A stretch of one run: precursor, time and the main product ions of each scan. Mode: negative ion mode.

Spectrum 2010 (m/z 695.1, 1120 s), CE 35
347.1,100.0
348.2,8.5
427.1,53.9
428.1,4.7

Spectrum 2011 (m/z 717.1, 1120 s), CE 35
313.0,4.6
347.1,17.4
431.1,3.5
449.1,100.0

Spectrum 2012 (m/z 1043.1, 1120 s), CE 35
347.2,16.8
427.0,10.1
695.1,100.0

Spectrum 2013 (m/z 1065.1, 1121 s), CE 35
347.0,13.6
427.1,8.7
431.1,3.0
449.1,69.1
529.1,7.4
695.2,7.6
717.1,100.0
797.0,24.2

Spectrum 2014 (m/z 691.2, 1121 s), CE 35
347.1,100.0
348.1,4.6

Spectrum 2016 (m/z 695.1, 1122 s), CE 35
347.1,100.0
348.1,4.0
427.1,53.5

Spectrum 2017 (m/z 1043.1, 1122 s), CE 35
347.1,23.8
427.2,17.6
695.2,100.0

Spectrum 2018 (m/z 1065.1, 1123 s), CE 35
347.1,9.3
427.0,6.2
431.1,3.2
449.1,57.9
529.1,4.8
695.1,10.6
717.1,100.0
797.1,24.6

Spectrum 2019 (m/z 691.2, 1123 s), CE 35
347.1,100.0
348.1,3.4

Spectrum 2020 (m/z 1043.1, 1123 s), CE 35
347.3,6.8
348.3,13.0
427.0,21.2
539.4,3.3
695.1,95.1
696.2,100.0
719.4,3.4
733.1,5.1

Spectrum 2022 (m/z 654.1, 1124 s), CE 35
306.1,3.2
347.1,100.0

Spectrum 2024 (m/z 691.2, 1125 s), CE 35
347.1,100.0

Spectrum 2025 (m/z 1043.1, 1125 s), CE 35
347.2,14.7
426.8,6.8
617.1,8.7
695.0,100.0
717.3,11.9
737.2,11.4
799.1,10.4
829.5,16.3
868.5,6.9
1025.1,6.4

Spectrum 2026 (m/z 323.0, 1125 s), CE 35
210.9,100.0

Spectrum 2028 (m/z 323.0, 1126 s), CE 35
211.0,100.0

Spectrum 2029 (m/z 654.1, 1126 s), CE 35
210.9,3.4
306.1,3.8
346.1,22.0
347.1,100.0

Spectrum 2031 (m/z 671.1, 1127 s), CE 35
211.0,24.9
323.0,100.0
324.2,4.8
346.2,10.3
347.1,17.1
362.2,3.5
403.0,11.0
426.1,5.6
427.1,12.6

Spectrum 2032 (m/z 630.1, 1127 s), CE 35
211.1,22.5
323.0,100.0

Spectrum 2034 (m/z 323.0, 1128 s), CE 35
211.0,100.0

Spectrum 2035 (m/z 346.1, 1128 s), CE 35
211.0,100.0

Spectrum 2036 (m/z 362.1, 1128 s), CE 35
211.0,100.0

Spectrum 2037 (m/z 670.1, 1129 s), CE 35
211.0,23.8
323.1,100.0
346.1,28.9
362.2,31.4
403.0,8.9
424.9,3.2
426.1,7.7

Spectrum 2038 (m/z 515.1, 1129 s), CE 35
191.1,34.1
210.9,5.1
323.1,100.0
346.2,7.1
347.3,9.0
385.3,3.8
497.1,3.5

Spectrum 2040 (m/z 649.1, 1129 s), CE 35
211.0,26.8
322.1,100.0
328.1,9.3
384.1,13.2
388.0,5.3
408.1,26.9
516.1,38.9
540.0,29.3
553.2,55.2
633.2,25.5

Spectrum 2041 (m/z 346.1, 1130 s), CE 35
211.0,100.0

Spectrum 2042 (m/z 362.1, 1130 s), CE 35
211.0,100.0

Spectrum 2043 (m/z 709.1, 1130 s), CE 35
211.1,7.6
323.1,4.1
346.2,13.2
362.1,100.0
425.0,3.1
426.0,7.3
442.1,16.9
464.1,7.6

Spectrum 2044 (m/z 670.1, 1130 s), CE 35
211.0,28.8
323.1,100.0
346.2,20.8
362.2,30.3
403.1,7.7
426.1,12.1
569.2,12.9
570.3,8.8
571.2,72.0
572.2,36.6

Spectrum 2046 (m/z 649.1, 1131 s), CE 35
211.0,28.3
322.1,100.0
328.1,14.5
384.1,10.8
408.2,28.8
516.1,45.1
538.1,6.3
540.2,34.3
553.1,57.4
633.2,38.2

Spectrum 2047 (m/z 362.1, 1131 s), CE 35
211.0,100.0

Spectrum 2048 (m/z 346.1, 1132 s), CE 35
211.0,100.0

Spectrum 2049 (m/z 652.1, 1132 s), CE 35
211.0,25.9
322.1,43.2
323.1,50.8
408.1,29.9
516.1,19.1
540.2,16.6
553.3,24.3
554.2,100.0
633.2,12.7
634.2,17.6

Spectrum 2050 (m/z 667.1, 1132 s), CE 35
322.1,10.8
556.2,3.1
569.2,100.0

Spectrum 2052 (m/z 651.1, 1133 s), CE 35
211.0,19.2
273.0,7.2
322.1,100.0
328.1,9.3
384.0,8.2
408.1,32.8
516.1,32.3
540.3,26.4
553.2,53.4
633.2,21.0

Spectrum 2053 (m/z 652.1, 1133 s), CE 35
211.1,24.5
322.1,38.1
323.1,44.1
408.2,25.2
419.2,17.4
516.1,13.3
517.2,17.3
553.4,26.4
554.3,100.0
634.2,14.1

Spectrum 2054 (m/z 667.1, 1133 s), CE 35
322.1,8.5
569.2,100.0

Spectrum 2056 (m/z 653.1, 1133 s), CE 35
211.0,28.9
323.1,57.1
324.2,15.0
408.1,19.7
419.2,13.2
517.1,16.8
554.2,100.0
555.2,68.3
634.2,12.9
635.2,8.7

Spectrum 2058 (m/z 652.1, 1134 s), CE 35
211.0,21.4
322.1,20.4
323.1,42.1
408.1,18.9
419.3,10.7
516.1,9.1
517.1,10.1
553.5,18.8
554.2,100.0
634.2,14.6

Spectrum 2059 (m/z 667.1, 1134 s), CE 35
322.2,9.1
556.2,3.5
569.2,100.0

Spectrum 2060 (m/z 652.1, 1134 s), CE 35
211.1,21.0
323.1,56.4
324.1,12.5
408.1,18.0
419.2,13.4
517.1,13.6
554.2,100.0
555.3,58.9
634.2,14.7
635.1,9.1

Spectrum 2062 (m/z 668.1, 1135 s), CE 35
322.1,9.5
323.1,8.4
344.2,5.2
556.2,3.2
569.2,100.0
570.2,59.2
650.2,3.2

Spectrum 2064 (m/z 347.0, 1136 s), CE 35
211.0,100.0
212.0,6.9

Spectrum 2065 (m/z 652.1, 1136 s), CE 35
211.0,29.7
323.1,61.8
324.1,21.2
408.1,17.8
419.1,14.2
517.2,13.2
554.2,100.0
555.2,91.3
634.2,14.4
635.2,13.9

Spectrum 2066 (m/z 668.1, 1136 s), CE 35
211.0,4.9
322.1,9.1
323.1,12.7
344.1,6.4
424.2,3.8
556.2,3.9
569.2,94.5
570.2,100.0
650.1,4.4

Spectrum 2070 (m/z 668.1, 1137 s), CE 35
211.0,4.1
322.2,7.2
323.1,15.5
344.2,6.3
424.1,3.3
556.1,3.8
569.2,74.0
570.2,100.0
650.2,4.1

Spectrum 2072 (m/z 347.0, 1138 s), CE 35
211.0,100.0
212.1,5.0

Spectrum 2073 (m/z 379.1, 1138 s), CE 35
343.2,100.0

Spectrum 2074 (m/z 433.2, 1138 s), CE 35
343.1,100.0

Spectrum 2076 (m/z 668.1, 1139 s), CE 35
211.0,4.7
322.2,3.4
323.1,17.4
344.1,8.2
424.1,3.2
458.2,3.1
556.2,3.6
569.2,44.7
570.2,100.0
650.2,6.1

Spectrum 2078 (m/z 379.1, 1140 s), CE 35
343.2,100.0

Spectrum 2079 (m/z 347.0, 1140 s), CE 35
211.0,100.0
212.0,3.6

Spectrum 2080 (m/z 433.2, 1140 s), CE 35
343.2,100.0

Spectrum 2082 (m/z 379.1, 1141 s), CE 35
343.2,100.0

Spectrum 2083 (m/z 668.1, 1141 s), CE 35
211.1,5.6
323.1,18.5
344.1,6.4
570.1,100.0
571.2,26.9
650.1,5.6

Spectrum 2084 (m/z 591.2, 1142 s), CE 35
221.2,23.5
347.0,24.1
359.3,10.7
362.2,38.0
411.1,20.4
455.2,100.0
505.3,10.6
516.1,9.1
554.3,10.4
574.0,10.4

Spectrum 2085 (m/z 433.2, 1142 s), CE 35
343.2,100.0

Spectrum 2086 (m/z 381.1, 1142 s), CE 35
343.2,100.0
344.2,29.1
345.3,13.5

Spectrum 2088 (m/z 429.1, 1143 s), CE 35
135.0,100.0

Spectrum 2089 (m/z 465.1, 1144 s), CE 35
429.2,100.0

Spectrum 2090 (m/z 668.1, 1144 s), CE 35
211.0,4.9
323.0,20.2
344.1,7.3
570.2,100.0
571.3,37.0
650.1,4.9

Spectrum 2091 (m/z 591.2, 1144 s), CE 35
221.2,19.1
247.2,9.2
347.1,10.0
362.1,61.3
387.2,9.5
411.2,29.4
455.2,100.0
546.4,8.9
572.3,11.8
573.3,20.5

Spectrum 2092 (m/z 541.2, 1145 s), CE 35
451.2,9.9
505.2,100.0

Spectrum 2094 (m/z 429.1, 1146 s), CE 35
134.9,100.0

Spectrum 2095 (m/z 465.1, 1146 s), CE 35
429.2,100.0

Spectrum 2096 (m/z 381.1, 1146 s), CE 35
343.2,100.0
344.2,20.8
345.3,9.8

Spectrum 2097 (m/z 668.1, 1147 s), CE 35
211.1,6.0
323.0,21.7
324.1,3.0
344.1,8.5
570.2,100.0
571.3,61.0
650.2,7.8
651.1,3.6

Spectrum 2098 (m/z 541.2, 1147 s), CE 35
451.3,8.6
505.2,100.0

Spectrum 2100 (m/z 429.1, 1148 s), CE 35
135.0,100.0

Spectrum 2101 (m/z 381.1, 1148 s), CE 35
343.2,100.0
344.2,12.4
345.2,9.6

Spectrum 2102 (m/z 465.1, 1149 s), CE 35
429.2,100.0

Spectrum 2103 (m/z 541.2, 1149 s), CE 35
451.3,5.2
505.2,100.0

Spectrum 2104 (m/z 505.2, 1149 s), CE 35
161.1,70.1
179.0,60.8
221.1,100.0
263.1,36.3
280.9,32.0
325.2,87.0
343.2,22.9
429.0,33.2
459.0,26.8
487.3,16.3

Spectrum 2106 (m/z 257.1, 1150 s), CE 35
128.0,6.0
239.1,100.0

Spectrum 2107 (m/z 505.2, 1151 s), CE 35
161.1,62.7
178.9,57.6
221.1,60.2
263.0,26.8
280.9,35.4
325.3,100.0
343.1,30.5
449.9,14.6
459.2,33.2
469.2,16.7

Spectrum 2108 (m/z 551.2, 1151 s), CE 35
369.2,8.2
505.3,100.0
532.6,4.1

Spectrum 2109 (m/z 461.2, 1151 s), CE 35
191.1,16.1
279.2,27.5
325.1,40.5
343.2,67.4
387.2,15.2
403.2,28.1
416.2,14.5
425.1,28.7
442.2,100.0
443.3,82.6

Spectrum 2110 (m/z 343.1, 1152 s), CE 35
101.0,7.1
112.9,20.8
118.9,12.5
142.9,20.4
144.0,7.4
150.0,6.4
161.0,16.5
178.9,100.0
180.0,25.4
300.2,14.1

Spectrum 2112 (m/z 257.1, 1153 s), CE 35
128.0,5.2
239.0,100.0

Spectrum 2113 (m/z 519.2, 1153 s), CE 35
429.2,100.0
483.1,3.0

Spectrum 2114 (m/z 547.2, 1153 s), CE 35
429.3,100.0
487.1,4.4
489.1,3.0
509.2,3.4
511.1,6.8
529.2,18.9

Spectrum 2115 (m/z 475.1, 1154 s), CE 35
343.3,17.9
377.3,3.7
385.2,4.3
429.2,100.0
457.2,7.6

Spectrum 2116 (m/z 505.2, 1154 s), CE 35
161.0,61.3
178.8,52.7
221.1,74.0
262.9,17.3
281.0,18.7
325.1,100.0
429.2,20.6
431.0,14.3
459.1,26.4
469.1,14.2

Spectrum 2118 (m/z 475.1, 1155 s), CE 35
343.1,6.7
344.2,7.7
429.2,100.0
457.2,13.2

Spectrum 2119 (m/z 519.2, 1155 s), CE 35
429.2,100.0

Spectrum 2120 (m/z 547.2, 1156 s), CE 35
429.2,100.0
487.2,3.9
489.3,6.1
511.2,5.1
529.2,21.8

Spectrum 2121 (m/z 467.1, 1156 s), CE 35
429.2,100.0
430.2,13.6
431.2,13.7

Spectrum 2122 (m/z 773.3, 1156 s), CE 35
343.2,10.7
429.2,100.0

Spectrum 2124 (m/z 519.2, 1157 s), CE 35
429.2,100.0

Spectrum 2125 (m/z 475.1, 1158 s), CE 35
343.1,5.4
363.3,5.4
429.2,100.0
430.1,4.5
456.2,3.6
457.1,8.5

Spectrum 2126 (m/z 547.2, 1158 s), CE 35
429.1,100.0
487.1,3.4
489.2,4.0
509.2,5.9
511.1,7.1
529.2,20.7

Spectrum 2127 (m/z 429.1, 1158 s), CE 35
134.9,100.0
135.9,5.1

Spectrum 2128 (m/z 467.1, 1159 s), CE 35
429.2,100.0
430.2,9.6
431.3,14.7

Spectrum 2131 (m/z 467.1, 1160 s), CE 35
429.2,100.0
430.2,43.4
431.3,11.0

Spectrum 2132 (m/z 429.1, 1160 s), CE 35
135.0,100.0
135.9,3.5

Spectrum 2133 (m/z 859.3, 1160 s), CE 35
429.2,100.0

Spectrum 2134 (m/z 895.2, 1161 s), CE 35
344.4,22.7
426.5,50.6
465.3,47.2
488.5,24.4
551.0,23.1
612.2,83.5
651.6,42.1
761.5,26.3
775.9,33.6
859.1,100.0

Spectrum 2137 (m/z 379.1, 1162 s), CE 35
343.2,100.0

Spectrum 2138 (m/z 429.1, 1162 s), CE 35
135.0,100.0
135.9,12.5

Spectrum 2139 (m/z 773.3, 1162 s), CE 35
343.2,7.8
429.3,100.0

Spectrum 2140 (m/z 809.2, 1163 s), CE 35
301.2,50.7
384.2,70.0
463.0,53.4
572.0,40.1
587.4,44.4
620.5,48.1
691.5,59.0
711.2,79.1
790.3,42.2
791.6,100.0

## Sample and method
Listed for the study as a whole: food metagenome, blank sample
MS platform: LTQ-FT (Thermo Fisher Scientific)
Sample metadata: organism: food metagenome; food: Pork hum
Data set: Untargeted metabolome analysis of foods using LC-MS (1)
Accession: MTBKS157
